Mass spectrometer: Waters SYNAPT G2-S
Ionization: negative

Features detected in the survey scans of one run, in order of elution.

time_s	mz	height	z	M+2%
125	133.029	2.7e3	-	-
125	290.070	2.1e3	-	-
125	209.045	1.2e3	-	-
125	345.155	4.5e2	-	-
125	352.108	4.1e2	-	-
126	195.066	3.8e3	-	-
126	249.098	3.2e3	-	-
126	609.146	3.1e3	1	-
126	289.002	2.8e3	-	-
126	332.081	2.7e3	-	-
126	317.033	1.5e3	-	-
126	724.245	1.3e3	-	-
126	211.061	1.1e3	-	-
126	291.054	7.2e2	-	-
126	589.124	5.2e2	-	-
126	359.133	4.1e2	-	-
127	383.098	4.6e3	-	-
127	113.060	3.7e3	-	-
127	191.035	2.4e3	-	-
127	429.139	2.3e3	-	-
127	157.050	2.2e3	-	-
127	258.135	1.7e3	-	-
127	415.088	1.7e3	-	-
127	260.024	1.6e3	-	-
127	465.105	1.5e3	-	-
127	413.145	1.4e3	-	-
127	376.142	8.5e2	-	-
127	318.064	7.0e2	-	-
127	589.160	4.9e2	-	-
128	319.139	4.9e3	-	-
128	463.088	4.3e3	-	-
128	189.113	3.2e3	-	-
128	214.108	3.1e3	-	-
128	561.164	2.1e3	-	-
128	364.017	1.8e3	-	-
128	223.063	1.8e3	-	-
128	200.093	1.6e3	-	-
128	353.034	1.4e3	-	-
128	244.028	1.2e3	-	-
128	331.101	1.0e3	-	-
128	345.119	1.0e3	-	-
128	637.088	1.0e3	-	-
128	169.014	9.0e2	-	-
128	389.145	7.2e2	-	-
128	239.071	7.1e2	-	-
128	145.014	6.9e2	-	-
128	537.128	5.8e2	-	-
128	264.090	5.5e2	-	-
128	431.153	4.5e2	-	-
129	167.035	5.2e3	1	-
129	176.002	4.0e3	-	-
129	176.017	3.3e3	-	-
129	315.018	3.1e3	-	-
129	405.213	1.9e3	-	-
129	259.118	1.6e3	-	-
129	334.097	1.3e3	-	-
129	172.097	1.2e3	-	-
129	349.149	1.1e3	-	-
129	369.082	1.1e3	-	-
129	248.988	9.9e2	-	-
129	540.118	6.6e2	-	-
130	457.183	4.1e3	-	-
130	274.986	2.4e3	-	-
130	693.113	1.7e3	1	-
130	245.487	1.7e3	-	-
130	445.173	1.5e3	-	-
130	264.985	1.1e3	-	-
130	249.012	9.4e2	-	-
130	211.026	8.9e2	-	-
130	335.117	7.5e2	-	-
130	152.011	6.7e2	-	-
130	587.108	5.1e2	-	-
131	324.970	4.6e3	-	-
131	528.988	4.4e3	-	-
131	594.150	3.0e3	-	-
131	385.115	2.7e3	-	-
131	178.087	2.3e3	-	-
131	123.045	1.5e3	-	-
131	327.072	1.4e3	-	-
131	245.532	9.4e2	-	-
131	373.113	9.0e2	-	-
132	435.142	4.4e3	-	-
132	129.055	3.4e3	-	-
132	116.035	2.5e3	-	-
132	317.124	2.3e3	-	-
132	181.050	2.2e3	-	-
132	287.056	2.2e3	-	-
132	247.995	2.1e3	-	-
132	326.136	2.1e3	-	-
132	222.077	1.8e3	-	-
132	282.968	1.8e3	-	-
132	137.060	1.6e3	-	-
132	243.124	1.0e3	-	-
132	391.160	1.0e3	-	-
132	304.086	7.6e2	-	-
132	285.134	6.2e2	-	-
134	485.113	5.1e3	-	-
134	449.108	2.5e3	-	-
134	307.085	2.4e3	-	-
134	563.141	1.7e3	-	-
134	377.144	1.6e3	-	-
134	403.160	1.3e3	-	-
134	695.128	1.0e3	-	-
134	267.134	8.7e2	-	-
134	279.101	8.4e2	-	-
134	270.008	6.4e2	-	-
134	262.986	3.3e2	-	-
135	327.108	2.9e3	-	-
135	458.022	2.0e3	-	-
135	340.094	1.6e3	-	-
135	123.008	1.4e3	-	-
135	229.119	6.8e2	-	-
135	633.158	6.6e2	-	-
135	150.031	5.7e2	-	-
136	431.193	5.3e3	-	-
136	612.175	4.4e3	1	-
136	425.012	3.4e3	-	-
136	291.958	2.0e3	-	-
136	462.968	1.8e3	-	-
136	495.977	1.7e3	-	-
136	423.978	8.6e2	-	-
136	369.028	8.3e2	-	-
137	236.058	2.2e3	-	-
137	212.402	1.6e3	-	-
137	382.057	1.5e3	-	-
137	212.448	1.3e3	-	-
137	212.463	1.1e3	-	-
137	348.111	9.1e2	-	-
137	320.116	8.7e2	-	-
137	212.386	8.6e2	-	-
137	239.057	7.8e2	-	-
137	212.423	7.8e2	-	-
137	212.347	6.8e2	-	-
137	120.045	6.1e2	-	-
137	326.172	4.7e2	-	-
137	289.002	4.6e2	-	-
138	305.069	4.5e3	1	-
138	254.103	4.2e3	-	-
138	286.002	3.3e3	-	-
138	371.135	2.2e3	-	-
138	636.153	2.1e3	-	-
138	294.101	2.1e3	-	-
138	318.101	2.0e3	-	-
138	378.159	1.6e3	-	-
138	628.171	1.6e3	-	-
138	272.991	9.8e2	-	-
138	107.049	9.5e2	-	-
138	212.297	7.8e2	-	-
138	489.125	7.0e2	-	-
138	256.976	5.2e2	-	-
139	273.091	5.1e3	-	-
139	248.096	2.5e3	-	-
139	675.102	2.2e3	-	-
139	207.066	1.7e3	-	-
139	228.124	1.3e3	-	-
139	281.114	1.2e3	-	-
139	465.988	1.1e3	-	-
139	595.167	8.5e2	-	-
139	212.367	7.4e2	-	-
139	229.104	6.6e2	-	-
139	631.176	3.2e2	-	-
140	349.060	2.7e3	-	-
140	662.118	2.2e3	-	-
140	263.022	2.1e3	-	-
140	549.255	1.8e3	-	-
140	614.191	1.7e3	-	-
140	630.185	1.2e3	-	-
140	330.097	5.9e2	-	-
140	513.063	4.9e2	-	-
141	461.072	4.7e3	-	-
141	449.108	3.2e3	1	-
141	405.213	2.6e3	-	-
141	321.154	2.1e3	-	-
141	153.019	1.9e3	-	-
141	551.148	1.6e3	-	-
141	297.061	1.1e3	-	-
141	443.194	8.6e2	-	-
141	375.166	7.9e2	-	-
141	383.136	7.1e2	-	-
142	370.069	2.5e3	-	-
142	730.110	2.4e3	-	-
142	190.051	2.0e3	-	-
142	290.106	1.8e3	-	-
142	352.143	1.6e3	-	-
142	609.146	1.6e3	-	-
142	822.153	6.5e2	-	-
142	266.081	5.0e2	-	-
142	682.138	3.4e2	-	-
143	523.182	1.9e3	-	-
143	365.181	1.5e3	-	-
143	331.138	1.3e3	-	-
143	401.146	1.2e3	-	-
143	209.082	2.7e2	-	-
145	213.076	5.3e3	-	-
145	353.033	3.9e3	-	-
145	595.131	3.0e3	1	-
145	157.050	1.7e3	-	-
145	113.060	1.4e3	-	-
145	306.101	1.3e3	-	-
145	169.087	1.3e3	-	-
